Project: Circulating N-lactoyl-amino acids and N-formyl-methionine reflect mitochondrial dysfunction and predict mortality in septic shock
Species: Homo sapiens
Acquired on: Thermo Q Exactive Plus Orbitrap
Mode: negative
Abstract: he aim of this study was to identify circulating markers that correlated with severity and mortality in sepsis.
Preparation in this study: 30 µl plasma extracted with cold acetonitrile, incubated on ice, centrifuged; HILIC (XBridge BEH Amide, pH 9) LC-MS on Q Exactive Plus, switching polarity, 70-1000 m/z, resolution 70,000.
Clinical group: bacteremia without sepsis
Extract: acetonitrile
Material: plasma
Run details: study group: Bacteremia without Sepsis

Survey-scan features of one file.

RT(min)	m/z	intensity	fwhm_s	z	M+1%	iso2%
4.10	428.157	2.5e5	5	-	-	-
4.10	334.043	2.4e5	7	-	-	-
4.10	291.000	2.0e5	7	-	-	-
4.10	287.990	1.9e5	6	-	-	-
4.10	146.966	1.8e5	17	-	-	-
4.10	121.944	1.3e5	24	-	-	-
4.10	217.030	1.2e5	4	-	-	-
4.10	196.008	1.2e5	14	-	-	-
4.10	235.045	9.8e4	13	-	-	-
4.10	136.041	6.9e4	11	-	-	-
4.12	93.039	7.7e5	6	-	-	-
4.12	256.103	7.2e5	6	-	-	-
4.12	227.032	6.9e5	6	-	-	-
4.12	74.024	6.0e5	6	-	-	-
4.12	179.056	5.0e5	5	-	-	-
4.12	253.093	4.6e5	6	-	-	-
4.12	130.051	4.6e5	6	-	-	-
4.12	71.014	4.5e5	6	-	-	-
4.12	196.047	4.3e5	7	-	-	-
4.12	263.092	3.6e5	6	-	-	-
4.12	215.033	3.5e5	8	-	-	-
4.12	147.066	3.4e5	6	-	-	-
4.12	328.140	3.2e5	6	-	-	-
4.12	221.012	2.3e5	7	-	-	-
4.12	356.070	2.0e5	6	-	-	-
4.12	91.556	1.6e5	7	-	-	-
4.12	146.983	1.4e5	11	-	-	-
4.12	92.518	1.4e5	5	-	-	-
4.12	140.035	8.7e4	15	-	-	-
4.12	272.883	7.4e4	15	-	-	-
4.14	207.077	7.8e5	8	1	11	-
4.14	115.020	5.0e5	11	-	-	-
4.14	117.034	3.1e5	7	-	-	-
4.14	246.075	2.9e5	7	-	-	-
4.14	279.095	2.0e5	6	-	-	-
4.14	128.011	1.2e5	5	-	-	-
4.14	122.025	1.0e5	39	-	-	-
4.14	151.990	1.0e5	9	-	-	-
4.14	501.104	8.4e4	8	-	-	-
4.16	222.030	4.0e5	11	-	-	-
4.16	267.108	3.0e5	5	-	-	-
4.16	202.068	2.7e5	6	-	-	-
4.16	118.969	1.9e5	18	-	-	-
4.16	114.024	1.7e5	8	-	-	-
4.16	176.002	1.5e5	8	-	-	-
4.16	224.027	1.2e5	11	-	-	-
4.16	146.061	1.2e5	8	-	-	-
4.16	265.036	9.6e4	12	-	-	-
4.18	627.375	3.9e5	7	-	-	-
4.18	103.052	3.4e5	6	-	-	-
4.18	149.993	1.9e5	12	-	-	-
4.18	144.045	1.1e5	9	-	-	-
4.18	168.028	8.2e4	9	-	-	-
4.18	231.027	5.3e4	6	-	-	-
4.20	89.052	2.2e5	8	-	-	-
4.20	214.019	7.0e4	5	-	-	-
4.20	214.997	5.3e4	17	-	-	-
4.22	78.986	4.5e5	5	-	-	-
4.22	221.006	3.4e5	7	-	-	-
4.22	130.081	2.9e5	5	-	-	-
4.22	132.027	1.2e5	14	-	-	-
4.22	222.937	1.1e5	26	-	-	-
4.22	74.962	1.0e5	19	-	-	-
4.22	167.932	7.5e4	8	-	-	-
4.22	304.940	6.7e4	12	-	-	-
4.22	136.052	4.2e4	13	-	-	-
4.24	129.019	5.6e5	14	-	-	-
4.24	133.051	5.1e5	6	-	-	-
4.24	116.072	3.4e5	5	-	-	-
4.24	99.009	2.2e5	6	-	-	-
4.24	174.017	1.6e5	4	-	-	-
4.24	173.057	1.5e5	5	-	-	-
4.24	159.077	1.2e5	5	-	-	-
4.24	287.058	1.1e5	5	-	-	-
4.24	146.025	8.5e4	59	-	-	-
4.24	115.921	7.8e4	6	-	-	-
4.24	115.015	7.4e4	29	-	-	-
4.24	331.033	6.4e4	5	-	-	-
4.24	265.075	6.0e4	10	-	-	-
4.24	150.887	5.3e4	7	-	-	-
4.24	114.997	4.7e4	8	-	-	-
4.24	140.913	4.6e4	7	-	-	-
4.24	76.959	4.3e4	12	-	-	-
4.24	162.839	4.0e4	5	-	-	-
4.24	145.051	3.1e4	35	-	-	-
4.26	212.090	5.7e5	6	1	9	-
4.26	105.044	3.4e5	5	-	-	-
4.26	194.906	3.2e5	27	-	-	-
4.26	158.082	2.9e5	7	-	-	-
4.26	210.932	1.9e5	6	-	-	-
4.26	252.083	1.4e5	5	-	-	-
4.26	283.164	1.1e5	5	-	-	-
4.26	156.965	9.0e4	22	-	-	-
4.26	228.064	8.1e4	7	-	-	-
4.26	143.071	7.4e4	53	-	-	-
4.26	229.048	6.6e4	7	-	-	-
4.26	294.094	5.7e4	6	-	-	-
4.26	334.086	5.2e4	5	-	-	-
4.26	209.934	5.2e4	8	-	-	-
4.26	250.981	5.0e4	17	-	-	-
4.26	226.075	4.9e4	6	-	-	-
4.26	378.241	4.9e4	7	-	-	-
4.28	269.055	3.4e5	7	-	-	-
4.28	170.080	1.6e5	7	-	-	-
4.28	214.058	1.5e5	5	-	-	-
4.28	271.052	1.3e5	5	-	-	-
4.28	219.087	1.0e5	6	-	-	-
4.28	233.078	1.0e5	6	-	-	-
4.28	122.025	8.3e4	45	-	-	-
4.28	119.045	7.3e4	11	-	-	-
4.28	127.015	6.4e4	52	-	-	-
4.28	135.971	3.9e4	47	-	-	-
4.30	91.051	5.7e5	5	-	-	-
4.30	103.015	2.6e5	6	-	-	-
4.30	541.266	1.7e5	6	1	29	-
4.30	152.033	8.9e4	5	-	-	-
4.30	143.046	7.2e4	6	-	-	-
4.30	358.980	7.1e4	5	-	-	-
4.30	216.124	6.6e4	5	-	-	-
4.30	540.253	5.3e4	9	-	-	-
4.32	301.021	6.0e5	7	1	10	33
4.32	265.044	5.9e5	6	1	10	-
4.32	220.063	5.5e5	6	-	-	-
4.32	231.068	4.2e5	5	-	-	-
4.32	217.052	3.4e5	6	-	-	-
4.32	306.058	2.8e5	6	-	-	-
4.32	487.132	2.6e5	6	-	-	-
4.32	363.105	2.0e5	5	-	-	-
4.32	509.113	2.0e5	6	-	-	-
4.32	327.024	1.9e5	6	-	-	-
4.32	328.040	1.6e5	6	-	-	-
4.32	385.086	1.5e5	5	-	-	-
4.32	247.063	1.5e5	12	-	-	-
4.32	176.994	1.3e5	12	-	-	-
4.32	219.066	1.3e5	7	-	-	-
4.32	230.072	1.2e5	5	-	-	-
4.32	244.060	1.2e5	6	-	-	-
4.32	347.047	1.2e5	6	-	-	-
4.32	383.024	1.1e5	6	-	-	-
4.32	223.009	1.0e5	7	-	-	-
4.32	407.068	1.0e5	6	-	-	-
4.32	329.021	7.3e4	5	-	-	-
4.32	279.039	6.3e4	7	-	-	-
4.32	318.997	5.7e4	9	-	-	-
4.32	360.998	4.7e4	5	-	-	-
4.32	178.991	4.6e4	11	-	-	-
4.32	183.041	4.6e4	5	-	-	-
4.32	148.040	4.0e4	16	-	-	-
4.34	325.065	2.3e5	7	-	-	-
4.34	449.068	2.0e5	5	-	-	-
4.34	253.108	6.6e4	5	-	-	-
4.34	157.087	6.3e4	50	-	-	-
4.34	227.129	5.7e4	15	-	-	-
4.34	327.044	5.5e4	5	-	-	-
4.34	182.989	4.7e4	17	-	-	-
4.34	128.045	2.3e4	17	-	-	-
4.36	240.975	3.6e5	9	-	-	-
4.36	427.085	3.1e5	6	-	-	-
4.36	384.080	1.5e5	5	-	-	-
4.36	539.250	1.2e5	12	-	-	-
4.36	256.077	1.2e5	5	-	-	-
4.36	112.999	8.8e4	24	-	-	-
4.36	298.933	8.2e4	9	-	-	-
4.36	294.113	7.7e4	6	-	-	-
4.36	106.986	3.5e4	11	-	-	-
4.36	191.108	3.2e4	13	-	-	-
4.36	134.036	2.7e4	35	-	-	-
4.36	169.087	2.5e4	13	-	-	-
4.36	241.217	2.4e4	29	-	-	-
4.38	389.021	4.6e5	7	-	-	-
4.38	139.026	3.7e5	9	-	-	-
4.38	254.080	3.5e5	5	-	-	-
4.38	184.013	3.0e5	9	-	-	-
4.38	97.005	2.5e5	9	-	-	-
4.38	96.021	2.2e5	9	-	-	-
4.38	265.019	2.0e5	9	-	-	-
4.38	204.998	1.9e5	10	-	-	-
4.38	613.360	1.6e5	6	-	-	-
4.38	244.083	1.5e5	5	-	-	-
4.38	367.039	1.4e5	5	-	-	-
4.38	446.980	1.2e5	6	-	-	-
4.38	242.972	1.2e5	9	-	-	-
4.38	281.099	1.1e5	5	-	-	-
4.38	300.107	9.9e4	5	-	-	-
4.38	325.040	8.9e4	7	-	-	-
4.38	347.022	8.8e4	9	-	-	-
4.38	267.994	7.7e4	7	-	-	-
4.38	300.952	6.3e4	6	-	-	-
4.38	276.062	6.2e4	5	-	-	-
4.38	344.959	6.1e4	12	-	-	-
4.38	268.991	6.0e4	10	-	-	-
4.38	471.024	5.2e4	6	-	-	-
4.38	161.008	5.1e4	10	-	-	-
4.38	186.987	5.1e4	7	-	-	-
4.38	304.016	5.0e4	9	-	-	-
4.38	404.995	4.8e4	5	-	-	-
4.38	308.983	4.6e4	9	-	-	-
4.38	448.977	4.4e4	5	-	-	-
4.38	159.028	4.1e4	15	-	-	-
4.38	287.001	4.1e4	10	-	-	-
4.38	300.930	3.9e4	9	-	-	-
4.38	219.951	3.2e4	5	-	-	-
4.38	90.992	3.0e4	6	-	-	-
4.38	154.062	2.7e4	10	-	-	-
4.38	178.062	2.5e4	28	-	-	-
4.38	215.994	2.2e4	9	-	-	-
4.40	73.030	5.1e5	26	-	-	-
4.40	146.046	2.4e5	6	-	-	-
4.40	119.030	1.0e5	11	-	-	-
4.40	128.071	8.8e4	4	-	-	-
4.40	322.978	8.0e4	10	-	-	-
4.40	369.004	5.6e4	11	-	-	-
4.40	226.980	4.4e4	9	-	-	-
4.40	429.025	4.3e4	10	-	-	-
4.40	243.995	4.2e4	7	-	-	-
4.40	119.025	3.6e4	20	-	-	-
4.40	404.981	3.5e4	7	-	-	-
4.40	222.013	3.5e4	7	-	-	-
4.40	227.005	3.3e4	33	-	-	-
4.42	216.088	1.6e5	5	-	-	-
4.42	201.038	9.3e4	12	-	-	-
4.42	277.119	7.2e4	6	-	-	-
4.42	127.040	5.6e4	18	-	-	-
4.42	261.028	5.5e4	17	-	-	-
4.42	224.934	4.9e4	21	-	-	-
4.42	269.140	4.4e4	6	-	-	-
4.42	267.091	3.7e4	36	-	-	-
4.42	171.066	3.1e4	13	-	-	-
4.42	390.986	2.9e4	9	-	-	-
4.42	158.912	2.6e4	9	-	-	-
4.44	212.090	4.9e5	6	1	11	-
4.44	225.113	2.0e5	6	-	-	-
4.44	170.080	2.0e5	6	-	-	-
4.44	223.020	1.9e5	16	-	-	-
4.44	131.084	1.4e5	7	-	-	-
4.44	219.077	1.3e5	7	-	-	-
4.44	195.064	1.3e5	6	-	-	-
4.44	233.026	9.1e4	5	-	-	-
4.44	252.083	8.8e4	10	-	-	-
4.44	214.070	6.6e4	6	-	-	-
4.44	155.108	5.4e4	6	-	-	-
4.44	294.094	5.0e4	6	-	-	-
4.44	238.968	4.8e4	23	-	-	-
4.44	235.072	4.6e4	7	-	-	-
4.44	195.075	4.3e4	6	-	-	-
4.44	238.911	3.8e4	10	-	-	-
4.44	138.988	3.6e4	18	-	-	-
4.44	187.061	3.4e4	11	-	-	-
4.44	156.067	3.3e4	23	-	-	-
4.44	236.953	2.7e4	13	-	-	-
4.44	144.975	2.3e4	11	-	-	-
4.46	97.041	2.6e5	96	-	-	-
4.46	188.046	2.0e5	6	-	-	-
4.46	204.971	1.7e5	11	-	-	-
4.46	172.062	1.0e5	4	-	-	-
4.46	283.164	7.3e4	5	-	-	-
4.46	270.943	5.1e4	7	-	-	-
4.46	146.082	4.4e4	9	-	-	-
4.46	155.057	3.9e4	5	-	-	-
4.46	188.939	3.5e4	5	-	-	-
4.46	196.983	3.5e4	9	-	-	-
4.46	426.962	3.2e4	10	-	-	-
4.46	94.972	2.9e4	30	-	-	-
4.46	204.913	2.6e4	9	-	-	-
4.48	116.972	4.0e5	25	-	-	-
4.48	124.002	3.2e5	47	-	-	-
4.48	246.981	2.6e5	15	-	-	-
4.48	263.012	1.2e5	12	-	-	-
4.48	286.974	1.0e5	10	-	-	-
4.48	282.156	7.3e4	6	-	-	-
4.48	351.177	6.5e4	6	-	-	-
4.48	174.041	5.5e4	8	-	-	-
4.48	345.015	5.4e4	11	-	-	-
4.48	300.084	4.7e4	5	-	-	-
4.48	280.979	4.4e4	21	-	-	-
4.48	302.948	3.1e4	9	-	-	-
4.50	152.996	3.0e5	5	-	-	-
4.50	211.082	2.0e5	7	-	-	-
4.50	218.020	1.6e5	5	-	-	-
4.50	242.065	1.4e5	4	-	-	-
4.50	182.043	1.1e5	5	-	-	-
4.50	220.083	1.0e5	15	-	-	-
4.50	194.067	4.9e4	6	-	-	-
4.52	283.078	4.0e5	9	1	8	-
4.52	381.152	2.8e5	5	-	-	-
4.52	137.036	2.2e5	7	-	-	-
4.52	311.116	1.6e5	5	-	-	-
4.52	233.057	1.4e5	7	-	-	-
4.52	279.089	1.2e5	9	-	-	-
4.52	304.044	7.9e4	11	-	-	-
4.52	245.039	6.8e4	5	-	-	-
4.52	252.089	6.3e4	5	-	-	-
4.52	93.046	5.4e4	7	-	-	-
4.52	280.104	4.7e4	11	-	-	-
4.52	250.987	4.1e4	6	-	-	-
4.52	249.079	3.7e4	5	-	-	-
4.52	94.030	3.0e4	29	-	-	-
4.52	306.041	2.8e4	7	-	-	-
4.54	220.020	6.6e5	9	1	7	-
4.54	268.104	5.8e5	5	-	-	-
4.54	277.042	4.2e5	5	-	-	-
4.54	84.951	2.8e5	27	-	-	-
4.54	117.032	2.4e5	5	-	-	-
4.54	369.134	2.4e5	11	1	17	-
4.54	299.086	2.2e5	5	-	-	-
4.54	280.041	1.6e5	9	-	-	-
4.54	271.034	1.5e5	5	-	-	-
4.54	300.112	1.3e5	5	-	-	-
4.54	313.019	1.3e5	5	-	-	-
4.54	359.045	1.3e5	5	-	-	-
4.54	419.066	1.1e5	5	-	-	-
4.54	100.004	1.1e5	61	-	-	-
4.54	72.046	9.2e4	5	-	-	-
4.54	200.018	8.8e4	7	-	-	-
4.54	322.040	8.7e4	5	-	-	-
4.54	100.041	8.4e4	16	-	-	-
4.54	157.037	6.8e4	19	-	-	-
4.54	395.021	6.3e4	5	-	-	-
4.54	181.023	4.4e4	7	-	-	-
4.54	189.968	3.9e4	5	-	-	-
4.54	193.035	2.7e4	11	-	-	-
4.54	96.960	2.2e4	21	-	-	-
4.56	201.013	3.8e5	7	-	-	-
4.56	142.051	3.5e5	10	1	7	-
4.56	287.068	3.5e5	7	1	13	-
4.56	215.960	2.0e5	5	-	-	-
4.56	222.135	2.0e5	19	-	-	-
4.56	150.039	1.9e5	7	-	-	-
4.56	195.976	1.5e5	9	-	-	-
4.56	178.010	1.5e5	10	-	-	-
4.56	340.125	1.2e5	12	-	-	-
4.56	156.028	1.2e5	11	-	-	-
4.56	290.001	1.2e5	10	-	-	-
4.56	120.996	8.9e4	9	-	-	-
4.56	233.078	8.3e4	5	-	-	-
4.56	260.013	7.9e4	10	-	-	-
4.56	153.991	6.7e4	7	-	-	-
4.56	277.979	6.1e4	9	-	-	-
4.56	221.979	5.6e4	6	-	-	-
4.56	84.029	5.4e4	30	-	-	-
4.56	278.093	5.3e4	7	-	-	-
4.56	214.012	5.0e4	6	-	-	-
4.56	233.021	4.7e4	9	-	-	-
4.56	142.999	4.1e4	7	-	-	-
4.56	421.030	3.9e4	6	-	-	-
4.56	441.048	3.3e4	5	-	-	-
4.56	501.069	2.9e4	5	-	-	-
4.56	113.047	2.7e4	7	-	-	-
4.58	126.020	6.5e5	10	-	-	-
4.58	102.020	6.1e5	10	-	-	-
4.58	260.023	4.6e5	10	-	-	-
4.58	258.075	4.1e5	6	-	-	-
4.58	145.014	2.9e5	7	-	-	-
4.58	222.098	1.9e5	9	-	-	-
4.58	339.141	1.6e5	6	-	-	-
4.58	260.072	1.4e5	6	-	-	-
4.58	82.030	1.1e5	10	-	-	-
4.58	362.045	9.4e4	7	-	-	-
4.58	283.055	8.6e4	5	-	-	-
4.58	365.120	5.8e4	6	-	-	-
4.58	285.094	5.2e4	5	-	-	-
4.58	255.997	4.8e4	7	-	-	-
4.58	338.000	4.6e4	7	-	-	-
4.58	241.044	4.1e4	5	-	-	-
4.58	319.077	3.4e4	6	-	-	-
4.58	359.982	2.9e4	7	-	-	-
4.58	444.048	2.2e4	9	-	-	-
4.60	282.005	2.1e5	10	-	-	-
4.60	302.023	1.4e5	10	-	-	-
4.60	230.047	1.0e5	11	-	-	-
4.60	188.036	8.4e4	10	-	-	-
4.60	206.002	7.4e4	6	-	-	-
4.60	384.026	4.7e4	10	-	-	-
4.60	243.982	3.2e4	7	-	-	-
4.60	132.997	3.2e4	16	-	-	-
4.60	321.998	3.0e4	7	-	-	-
4.60	297.979	2.7e4	7	-	-	-
4.60	310.107	2.6e4	5	-	-	-
4.60	386.006	2.5e4	9	-	-	-
4.60	275.987	2.4e4	6	-	-	-
4.62	255.087	6.8e5	5	1	12	-
4.62	171.041	3.3e5	5	-	-	-
4.62	157.025	1.7e5	5	-	-	-
4.62	113.036	1.0e5	19	-	-	-
4.62	259.013	7.0e4	5	-	-	-
4.62	302.660	6.4e4	5	-	-	-
4.62	211.001	4.1e4	4	-	-	-
4.62	325.985	2.9e4	10	-	-	-
4.62	250.981	2.9e4	9	-	-	-
4.62	188.939	2.8e4	6	-	-	-
4.62	371.149	2.7e4	5	-	-	-
4.62	270.039	2.2e4	9	-	-	-
4.64	296.099	4.7e5	6	1	13	-
4.64	199.059	2.5e5	12	-	-	-
4.64	156.053	2.3e5	11	-	-	-
4.64	328.107	1.9e5	5	-	-	-
4.64	302.119	8.7e4	5	-	-	-
4.64	217.119	6.3e4	6	-	-	-
4.64	187.109	5.4e4	15	-	-	-
4.64	270.943	4.6e4	6	-	-	-
